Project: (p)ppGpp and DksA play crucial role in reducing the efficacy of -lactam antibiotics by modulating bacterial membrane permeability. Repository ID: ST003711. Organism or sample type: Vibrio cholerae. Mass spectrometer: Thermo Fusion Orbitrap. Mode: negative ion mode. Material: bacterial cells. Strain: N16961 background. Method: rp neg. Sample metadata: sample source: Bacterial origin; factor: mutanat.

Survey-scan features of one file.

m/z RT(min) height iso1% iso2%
324.943 6.25 3.8e3 - -
476.875 6.25 3.4e3 - -
160.844 6.25 3.0e3 - -
254.990 6.28 5.1e3 - -
184.916 6.28 4.9e3 - -
572.852 6.28 4.0e3 - -
211.915 6.28 3.8e3 - -
388.874 6.31 4.2e3 - -
150.999 6.31 3.6e3 - -
168.949 6.31 3.1e3 - -
427.220 6.34 7.5e3 - -
223.840 6.34 3.8e3 - -
616.687 6.37 1.9e4 - -
90.993 6.37 1.6e4 - -
192.993 6.37 7.6e3 - -
606.655 6.37 7.2e3 - -
136.863 6.37 6.1e3 - -
453.082 6.37 5.5e3 - -
184.950 6.37 4.8e3 - -
298.943 6.37 2.6e3 - -
166.924 6.40 9.9e3 - -
456.879 6.40 3.4e3 - -
159.986 6.40 3.3e3 - -
191.931 6.40 3.2e3 - -
271.835 6.40 2.4e3 - -
146.944 6.43 3.2e3 - -
85.029 6.46 4.1e3 - -
101.941 6.46 3.4e3 - -
152.978 6.49 1.8e4 - -
127.870 6.49 5.2e3 - -
535.085 6.49 4.1e3 - -
525.128 6.49 4.0e3 - -
121.029 6.52 3.7e4 - -
114.990 6.52 7.7e3 - -
275.919 6.52 3.9e3 - -
272.981 6.52 3.8e3 - -
897.412 6.55 1.6e4 52 -
218.982 6.55 3.9e3 - -
498.916 6.55 3.1e3 - -
666.841 6.55 3.0e3 - -
141.019 6.55 3.0e3 - -
358.199 6.58 1.0e4 - -
233.861 6.58 3.9e3 - -
365.849 6.58 3.4e3 - -
159.982 6.58 3.3e3 - -
169.087 6.58 3.2e3 - -
553.874 6.58 2.8e3 - -
523.085 6.60 3.7e4 - -
687.725 6.60 1.5e4 90 -
112.999 6.60 1.5e4 - -
163.040 6.60 1.1e4 - -
153.019 6.60 6.1e3 - -
222.950 6.60 4.6e3 - -
401.853 6.60 4.5e3 - -
270.971 6.60 4.0e3 - -
92.010 6.60 3.2e3 - -
269.212 6.60 3.2e3 - -
342.897 6.60 2.5e3 - -
230.956 6.63 2.1e4 - -
311.041 6.63 1.2e4 - -
260.916 6.63 8.8e3 - -
468.897 6.63 5.5e3 - -
424.912 6.63 4.0e3 - -
352.988 6.63 3.3e3 - -
158.046 6.63 3.1e3 - -
111.009 6.63 3.1e3 - -
130.944 6.66 3.5e4 - -
90.993 6.66 1.9e4 - -
453.082 6.66 9.8e3 - -
280.938 6.66 8.4e3 - -
136.863 6.66 7.3e3 - -
127.001 6.66 4.2e3 - -
595.859 6.66 4.2e3 - -
143.108 6.66 4.0e3 - -
218.963 6.66 3.6e3 - -
113.000 6.66 3.4e3 - -
181.072 6.66 2.8e3 - -
104.954 6.69 2.5e4 - -
91.235 6.69 7.4e3 - -
162.940 6.69 4.8e3 - -
94.995 6.69 4.5e3 - -
381.868 6.69 3.9e3 - -
476.874 6.69 3.8e3 - -
221.004 6.69 3.4e3 - -
164.947 6.69 3.3e3 - -
315.878 6.72 5.3e3 - -
174.829 6.72 4.5e3 - -
133.014 6.72 4.3e3 - -
76.988 6.72 4.0e3 - -
250.145 6.72 3.6e3 - -
187.934 6.72 3.4e3 - -
159.066 6.75 2.7e4 - -
649.775 6.75 8.0e3 - -
114.990 6.75 7.9e3 - -
123.009 6.75 7.1e3 - -
217.952 6.75 4.0e3 - -
84.991 6.75 3.0e3 - -
125.024 6.75 2.8e3 - -
141.056 6.78 2.6e4 - -
181.947 6.78 3.0e3 - -
507.876 6.81 6.2e3 - -
606.655 6.81 4.9e3 - -
201.077 6.81 3.5e3 - -
159.986 6.84 5.5e3 - -
456.862 6.84 4.6e3 - -
656.886 6.84 4.3e3 - -
233.004 6.84 3.9e3 - -
299.931 6.84 3.2e3 - -
172.941 6.84 2.9e3 - -
396.921 6.84 2.7e3 - -
114.990 6.87 8.2e3 - -
718.855 6.87 4.2e3 - -
428.872 6.87 3.3e3 - -
222.984 6.87 3.2e3 - -
307.896 6.87 3.0e3 - -
544.862 6.87 2.5e3 - -
344.183 6.90 1.7e4 - -
157.051 6.90 1.1e4 - -
162.999 6.90 8.6e3 - -
327.859 6.90 6.1e3 - -
146.987 6.90 5.4e3 - -
525.128 6.90 4.6e3 - -
100.004 6.90 4.6e3 - -
142.975 6.90 3.5e3 - -
206.922 6.90 3.2e3 - -
233.861 6.90 3.1e3 - -
239.988 6.93 4.1e3 - -
330.899 6.93 3.8e3 - -
728.229 6.93 2.5e3 - -
301.141 6.96 1.5e4 - -
90.993 6.96 1.3e4 - -
154.014 6.96 1.3e4 - -
411.881 6.96 1.2e4 - -
146.983 6.96 5.2e3 - -
206.989 6.96 4.5e3 - -
592.837 6.96 4.5e3 - -
128.959 6.99 3.0e4 - -
91.012 6.99 1.3e4 - -
187.934 6.99 4.6e3 - -
269.845 6.99 3.9e3 - -
387.876 6.99 3.7e3 - -
164.035 6.99 3.3e3 - -
148.970 7.02 2.3e4 - -
516.268 7.02 1.1e4 - -
119.907 7.02 4.5e3 - -
644.851 7.02 4.3e3 - -
381.868 7.02 3.4e3 - -
112.004 7.02 3.4e3 - -
515.906 7.02 3.2e3 - -
165.019 7.05 3.4e4 - -
136.863 7.05 7.1e3 - -
229.937 7.05 4.5e3 - -
524.849 7.05 4.1e3 - -
667.858 7.05 4.0e3 - -
73.029 7.05 3.7e3 - -
144.943 7.05 3.6e3 - -
115.015 7.05 3.4e3 - -
249.997 7.08 6.3e3 - -
306.924 7.08 5.0e3 - -
198.936 7.08 4.3e3 - -
159.982 7.08 4.0e3 - -
218.963 7.08 3.4e3 - -
330.204 7.11 2.8e4 - -
91.014 7.11 1.6e4 - -
158.082 7.11 1.4e4 - -
91.235 7.11 6.6e3 - -
88.988 7.11 4.5e3 - -
174.829 7.11 4.2e3 - -
476.874 7.11 3.9e3 - -
151.040 7.11 3.9e3 - -
169.051 7.11 3.7e3 - -
168.989 7.14 2.5e4 - -
212.979 7.14 1.2e4 - -
264.935 7.14 8.0e3 - -
155.071 7.14 6.3e3 - -
317.952 7.14 4.7e3 - -
193.952 7.14 3.9e3 - -
456.879 7.14 3.6e3 - -
374.222 7.17 3.4e4 - -
207.012 7.17 3.3e4 - -
204.925 7.17 6.8e3 - -
544.862 7.17 3.8e3 - -
615.844 7.19 4.1e3 - -
195.855 7.19 3.8e3 - -
307.896 7.19 3.2e3 - -
380.180 7.22 2.2e4 - -
709.359 7.22 1.4e4 83 -
842.391 7.22 6.7e3 - -
234.912 7.22 4.9e3 - -
289.934 7.22 4.5e3 - -
124.040 7.22 4.1e3 - -
360.974 7.22 3.4e3 - -
218.982 7.22 3.4e3 - -
172.098 7.25 1.7e4 - -
185.082 7.25 9.6e3 - -
315.878 7.25 4.7e3 - -
401.853 7.25 4.5e3 - -
90.774 7.25 4.0e3 - -
461.881 7.25 3.8e3 - -
277.156 7.28 1.9e4 - -
